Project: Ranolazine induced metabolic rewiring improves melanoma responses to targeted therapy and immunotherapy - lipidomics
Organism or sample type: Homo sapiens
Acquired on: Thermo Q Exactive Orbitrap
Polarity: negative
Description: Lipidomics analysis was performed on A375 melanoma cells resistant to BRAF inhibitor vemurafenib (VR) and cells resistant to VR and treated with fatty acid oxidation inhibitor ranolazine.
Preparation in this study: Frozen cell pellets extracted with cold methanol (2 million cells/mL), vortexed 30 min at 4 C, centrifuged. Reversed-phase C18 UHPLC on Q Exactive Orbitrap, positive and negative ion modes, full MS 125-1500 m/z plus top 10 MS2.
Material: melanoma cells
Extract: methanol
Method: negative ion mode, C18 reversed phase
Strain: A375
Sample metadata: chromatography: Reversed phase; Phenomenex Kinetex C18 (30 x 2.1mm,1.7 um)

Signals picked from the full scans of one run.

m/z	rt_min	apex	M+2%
193.0978	3.68	3.9e4	-
849.6654	3.68	3.7e4	-
164.0822	3.69	6.1e4	-
141.0660	3.69	4.2e4	-
194.1183	3.69	4.1e4	-
164.0710	3.69	3.5e4	-
801.8083	3.70	1.4e5	26
385.2602	3.70	3.3e4	-
619.6411	3.70	1.2e5	-
739.6466	3.70	5.6e4	-
873.8660	3.70	4.9e4	-
129.0911	3.72	3.7e4	-
207.1388	3.72	3.5e4	-
197.0929	3.73	4.9e4	-
172.0974	3.73	4.5e4	-
288.1824	3.73	4.5e4	-
155.0818	3.73	4.2e4	-
239.1403	3.73	4.2e4	-
255.1354	3.73	3.9e4	-
158.0815	3.73	3.8e4	-
144.0658	3.73	3.7e4	-
200.0926	3.73	3.2e4	-
633.6569	3.73	1.1e5	-
207.1137	3.73	4.5e4	-
150.0664	3.74	7.3e4	-
847.5838	3.74	4.3e4	-
843.8556	3.75	9.4e4	-
272.1511	3.76	4.2e4	-
244.1558	3.76	4.1e4	-
155.8649	3.76	3.0e4	-
153.8678	3.77	4.6e4	-
1009.7543	3.77	3.4e4	-
267.2336	3.77	2.9e4	-
148.0758	3.78	1.2e5	-
915.9140	3.78	4.3e4	-
186.1132	3.78	4.3e4	-
168.0660	3.78	4.2e4	-
157.0611	3.78	4.0e4	-
151.0505	3.78	3.0e4	-
177.0916	3.78	2.8e4	-
961.7069	3.78	4.1e4	-
145.0862	3.78	2.8e4	-
661.6884	3.79	1.2e5	-
885.9029	3.79	8.5e4	-
988.7261	3.79	7.3e4	-
985.7526	3.79	4.8e4	-
715.6112	3.79	4.7e4	-
1013.7349	3.79	4.4e4	-
675.7040	3.80	1.3e5	-
1011.7680	3.80	9.2e4	-
199.8048	3.80	9.1e4	-
1014.7417	3.80	8.4e4	-
1037.7841	3.80	7.3e4	-
937.7080	3.80	6.7e4	-
987.7214	3.80	6.5e4	-
195.8106	3.80	1.4e5	-
405.1781	3.80	4.2e4	-
1040.7552	3.80	3.9e4	-
990.7414	3.81	1.1e5	-
785.6719	3.81	1.0e5	-
989.7348	3.81	1.0e5	-
964.7269	3.81	9.1e4	-
987.7682	3.81	8.7e4	-
963.7211	3.81	8.5e4	-
292.0259	3.81	4.3e4	-
1013.7837	3.81	9.9e4	-
1016.7571	3.81	8.9e4	-
1015.7488	3.81	6.9e4	-
913.7086	3.81	6.4e4	-
1042.7710	3.81	4.9e4	-
411.2032	3.81	3.3e4	-
957.9617	3.81	3.3e4	-
197.8077	3.82	1.8e5	-
292.0622	3.82	5.8e4	-
939.7227	3.83	1.2e5	-
963.7682	3.83	7.9e4	-
1039.7993	3.83	7.8e4	-
966.7419	3.83	1.2e5	-
989.7837	3.83	1.1e5	-
703.7353	3.83	1.1e5	-
821.5680	3.83	9.1e4	-
927.9501	3.83	7.4e4	-
515.2871	3.83	4.0e4	-
537.4898	3.83	3.9e4	-
425.3647	3.83	3.5e4	-
297.0988	3.83	3.3e4	-
593.3743	3.83	3.2e4	-
397.2601	3.83	3.2e4	-
992.7575	3.84	1.1e5	-
965.7351	3.84	9.8e4	-
717.7513	3.84	9.4e4	-
457.2816	3.84	4.4e4	-
455.2659	3.84	3.7e4	-
407.1946	3.84	3.4e4	-
417.1927	3.84	3.0e4	-
965.7833	3.85	1.0e5	-
1018.7729	3.85	9.7e4	-
991.7476	3.85	9.4e4	-
1015.7995	3.85	8.2e4	-
915.7234	3.85	7.8e4	-
1017.7635	3.85	7.3e4	-
1041.8145	3.85	7.1e4	-
1044.7869	3.85	5.1e4	-
353.1994	3.85	4.4e4	-
794.5452	3.85	4.1e4	-
941.7368	3.86	1.6e5	-
968.7574	3.86	1.4e5	-
967.7496	3.86	1.3e5	-
445.2090	3.86	6.9e4	-
327.2184	3.86	6.0e4	-
373.1516	3.86	5.5e4	-
425.3282	3.86	5.3e4	-
313.2028	3.86	5.1e4	-
326.1884	3.86	5.0e4	-
447.1351	3.86	4.8e4	-
137.0599	3.86	4.7e4	-
503.2875	3.86	4.5e4	-
367.2862	3.86	3.8e4	-
427.3074	3.86	3.4e4	-
243.1240	3.86	1.5e5	-
229.1082	3.86	1.2e5	-
991.7987	3.86	1.0e5	-
227.1289	3.86	9.8e4	-
212.1292	3.86	9.4e4	-
187.0972	3.86	8.3e4	-
228.1243	3.86	7.8e4	-
183.1135	3.86	7.2e4	-
181.0978	3.86	7.2e4	-
407.2664	3.86	7.2e4	-
213.1131	3.86	6.5e4	-
139.0755	3.86	6.4e4	-
149.0713	3.86	6.4e4	-
167.0820	3.86	6.4e4	-
317.1975	3.86	6.2e4	-
171.0657	3.86	5.9e4	-
197.1293	3.86	5.9e4	-
272.1512	3.86	5.7e4	-
170.0817	3.86	5.6e4	-
299.2234	3.86	5.5e4	-
143.0454	3.86	5.5e4	-
397.3330	3.86	5.3e4	-
211.0975	3.86	5.3e4	-
231.1239	3.86	5.2e4	-
403.2347	3.86	5.2e4	-
295.2284	3.86	5.0e4	-
225.1246	3.86	4.9e4	-
210.1135	3.86	4.9e4	-
207.1138	3.86	4.9e4	-
289.1663	3.86	4.8e4	-
297.1714	3.86	4.7e4	-
169.0500	3.86	4.7e4	-
193.0980	3.86	4.5e4	-
253.1086	3.86	4.4e4	-
143.0341	3.86	4.3e4	-
369.2654	3.86	4.3e4	-
214.1085	3.86	4.3e4	-
211.1450	3.86	4.3e4	-
383.1723	3.86	4.2e4	-
515.2503	3.86	3.9e4	-
179.0822	3.86	3.9e4	-
275.1507	3.87	1.0e5	-
994.7721	3.87	8.9e4	-
375.2032	3.87	8.4e4	-
283.1558	3.87	8.1e4	-
375.1668	3.87	7.6e4	-
341.1613	3.87	7.5e4	-
333.1926	3.87	5.9e4	-
399.2395	3.87	5.6e4	-
305.1614	3.87	5.2e4	-
151.0870	3.87	5.1e4	-
167.0901	3.87	5.0e4	-
485.2399	3.87	5.0e4	-
491.2876	3.87	4.4e4	-
194.1184	3.87	4.2e4	-
165.0664	3.87	3.9e4	-
529.3023	3.87	3.7e4	-
315.1457	3.88	1.8e5	-
317.1611	3.88	1.8e5	-
239.0779	3.88	1.7e5	-
345.1561	3.88	1.4e5	-
201.0766	3.88	1.1e5	-
969.7644	3.88	1.1e5	-
301.1299	3.88	1.1e5	-
139.0061	3.88	1.0e5	-
525.2509	3.88	1.0e5	-
371.1719	3.88	9.6e4	-
943.7482	3.88	9.3e4	-
227.0926	3.88	9.2e4	-
745.7825	3.88	8.7e4	-
759.7980	3.88	8.0e4	-
297.1349	3.88	7.3e4	-
473.2400	3.88	7.1e4	-
447.2247	3.88	6.9e4	-
359.2084	3.88	6.5e4	-
467.2873	3.88	6.4e4	-
197.1180	3.88	5.8e4	-
197.0817	3.88	5.8e4	-
139.0868	3.88	5.4e4	-
288.1825	3.88	5.4e4	-
164.0823	3.88	5.3e4	-
917.7360	3.88	5.3e4	-
417.1773	3.88	5.3e4	-
795.5510	3.88	5.2e4	-
1017.8134	3.88	5.1e4	-
1020.7859	3.88	5.1e4	-
461.2771	3.88	4.8e4	-
290.9696	3.88	4.8e4	-
255.1607	3.88	4.7e4	-
164.0711	3.88	4.6e4	-
355.2498	3.88	4.3e4	-
457.2089	3.88	4.3e4	-
435.2246	3.88	4.3e4	-
377.2191	3.88	4.3e4	-
475.2197	3.88	4.1e4	-
397.1876	3.88	4.1e4	-
453.2353	3.88	4.0e4	-
447.2612	3.88	3.9e4	-
319.1770	3.88	3.9e4	-
153.0662	3.88	3.9e4	-
485.2764	3.88	3.7e4	-
145.0498	3.88	3.4e4	-
170.1181	3.88	1.8e5	-
228.1607	3.88	1.6e5	-
287.1142	3.88	1.3e5	-
137.0712	3.88	1.3e5	-
153.1026	3.88	1.2e5	-
185.0815	3.88	1.2e5	-
157.0499	3.88	1.2e5	-
217.1080	3.88	1.1e5	-
201.1130	3.88	1.1e5	-
223.1453	3.88	1.0e5	-
269.1514	3.88	1.0e5	-
168.1024	3.88	9.5e4	-
152.0710	3.88	8.1e4	-
150.0665	3.88	8.0e4	-
187.0608	3.88	7.8e4	-
153.0913	3.88	7.8e4	-
209.1295	3.88	7.2e4	-
214.1449	3.88	7.1e4	-
182.0819	3.88	6.8e4	-
198.1134	3.88	6.7e4	-
431.1934	3.88	6.5e4	-
172.0974	3.88	6.4e4	-
195.1136	3.88	6.3e4	-
389.2192	3.88	6.3e4	-
329.1250	3.88	6.2e4	-
163.8397	3.88	6.2e4	-
167.0707	3.88	5.5e4	-
993.8121	3.88	5.4e4	-
171.1133	3.88	5.3e4	-
158.0816	3.88	5.2e4	-
244.1558	3.88	5.1e4	-
345.1926	3.88	5.0e4	-
287.1870	3.88	5.0e4	-
239.1292	3.88	5.0e4	-
186.1133	3.88	4.9e4	-
159.1020	3.88	4.9e4	-
188.1289	3.88	4.9e4	-
301.2026	3.88	4.9e4	-
131.0704	3.88	4.9e4	-
178.0982	3.88	4.8e4	-
127.0503	3.88	4.8e4	-
242.1402	3.88	4.6e4	-
168.0661	3.88	4.6e4	-
144.0658	3.88	4.5e4	-
231.1352	3.88	4.5e4	-
325.2021	3.88	4.4e4	-
157.0612	3.88	4.3e4	-
399.2759	3.88	4.3e4	-
145.0862	3.88	4.1e4	-
200.1291	3.88	4.1e4	-
349.1876	3.88	3.8e4	-
194.0491	3.88	3.5e4	-
996.7882	3.89	6.2e4	-
399.1667	3.89	4.6e4	-
413.2552	3.89	4.0e4	-
367.2860	3.90	3.9e4	-
169.0977	3.90	8.3e4	-
216.1242	3.90	8.1e4	-
211.1088	3.90	7.6e4	-
919.7564	3.90	5.0e4	-
261.1460	3.90	4.9e4	-
221.1297	3.90	4.8e4	-
329.1977	3.90	4.6e4	-
199.0610	3.90	4.2e4	-
533.2979	3.90	4.1e4	-
148.0760	3.91	1.6e5	-
286.1669	3.91	1.2e5	-
343.1769	3.91	1.1e5	-
226.1450	3.91	9.9e4	-
157.0976	3.91	9.0e4	-
401.1826	3.91	8.0e4	-
180.1026	3.91	6.0e4	-
163.0871	3.91	5.9e4	-
405.2140	3.91	5.8e4	-
141.0661	3.91	5.2e4	-
200.0926	3.91	4.4e4	-
437.2406	3.91	4.3e4	-
385.1517	3.91	4.1e4	-
847.5850	3.91	3.7e4	-
205.1597	3.91	3.5e4	-
243.1605	3.92	1.2e5	-
255.0879	3.92	8.4e4	-
241.1447	3.92	8.3e4	-
391.1986	3.92	8.3e4	-
347.1719	3.92	8.1e4	-
173.0813	3.92	7.2e4	-
311.2234	3.92	6.2e4	-
285.0986	3.92	6.2e4	-
239.0921	3.92	5.9e4	-
269.1037	3.92	5.7e4	-
150.0553	3.92	5.6e4	-
969.9974	3.92	5.2e4	-
397.2241	3.92	5.0e4	-
309.1744	3.92	5.0e4	-
760.8012	3.92	4.9e4	-
379.1985	3.92	4.8e4	-
413.1824	3.92	4.7e4	-
361.2241	3.92	4.7e4	-
341.1248	3.92	4.3e4	-
449.2951	3.92	3.9e4	-
271.1193	3.92	1.8e5	-
329.1613	3.92	1.8e5	-
257.1398	3.92	1.5e5	-
155.0705	3.92	1.4e5	-
359.1721	3.92	1.3e5	-
333.1563	3.92	1.2e5	-
403.1981	3.92	1.1e5	-
169.0864	3.92	1.0e5	-
301.1662	3.92	1.0e5	-
259.1554	3.92	1.0e5	-
299.1869	3.92	1.0e5	-
285.1349	3.92	9.5e4	-
343.1406	3.92	9.4e4	-
313.1302	3.92	8.8e4	-
385.1876	3.92	8.6e4	-
225.1133	3.92	8.4e4	-
283.1194	3.92	8.3e4	-
287.1507	3.92	8.1e4	-
283.1922	3.92	7.9e4	-
357.1565	3.92	7.9e4	-
361.1877	3.92	7.4e4	-
257.1763	3.92	7.2e4	-
242.1766	3.92	7.1e4	-
369.1926	3.92	7.1e4	-
343.2133	3.92	6.8e4	-
271.1558	3.92	6.6e4	-
269.1764	3.92	6.5e4	-
475.2557	3.92	6.5e4	-
443.2294	3.92	6.4e4	-
303.1455	3.92	6.0e4	-
355.2862	3.92	5.7e4	-
245.1397	3.92	5.6e4	-
215.1652	3.92	5.6e4	-
187.1336	3.92	5.5e4	-
373.2239	3.92	5.5e4	-
311.1508	3.92	5.4e4	-
195.1024	3.92	5.4e4	-
357.2291	3.92	5.3e4	-
471.2240	3.92	5.2e4	-
267.1243	3.92	5.2e4	-
263.9505	3.92	5.2e4	-
341.2704	3.92	5.1e4	-
363.2035	3.92	5.1e4	-
361.1514	3.92	4.9e4	-
339.1457	3.92	4.7e4	-
371.2448	3.92	4.5e4	-
385.2604	3.92	4.4e4	-
505.2668	3.92	4.4e4	-
233.1032	3.92	4.4e4	-
271.0831	3.92	4.4e4	-
493.2669	3.92	4.3e4	-
311.1146	3.92	4.3e4	-
383.3175	3.92	4.2e4	-
429.1773	3.92	3.9e4	-
353.3071	3.92	3.9e4	-
325.1301	3.92	3.8e4	-
499.2559	3.92	3.8e4	-
495.4430	3.92	3.8e4	-
529.2646	3.92	3.7e4	-
475.2923	3.92	3.7e4	-
257.2128	3.92	3.6e4	-
421.2463	3.92	3.3e4	-
537.4901	3.92	3.2e4	-
299.1505	3.93	1.7e5	-
373.1874	3.93	1.6e5	-
257.1034	3.93	1.4e5	-
387.2032	3.93	1.3e5	-
285.2077	3.93	1.2e5	-
331.1769	3.93	1.1e5	-
199.0973	3.93	1.0e5	-
216.8804	3.93	9.6e4	-
415.1984	3.93	9.2e4	-
255.1244	3.93	9.1e4	-
297.1535	3.93	9.0e4	-
299.2596	3.93	8.7e4	-
299.1143	3.93	7.7e4	-
329.2888	3.93	7.6e4	-
271.1921	3.93	7.4e4	-
285.1714	3.93	7.3e4	-
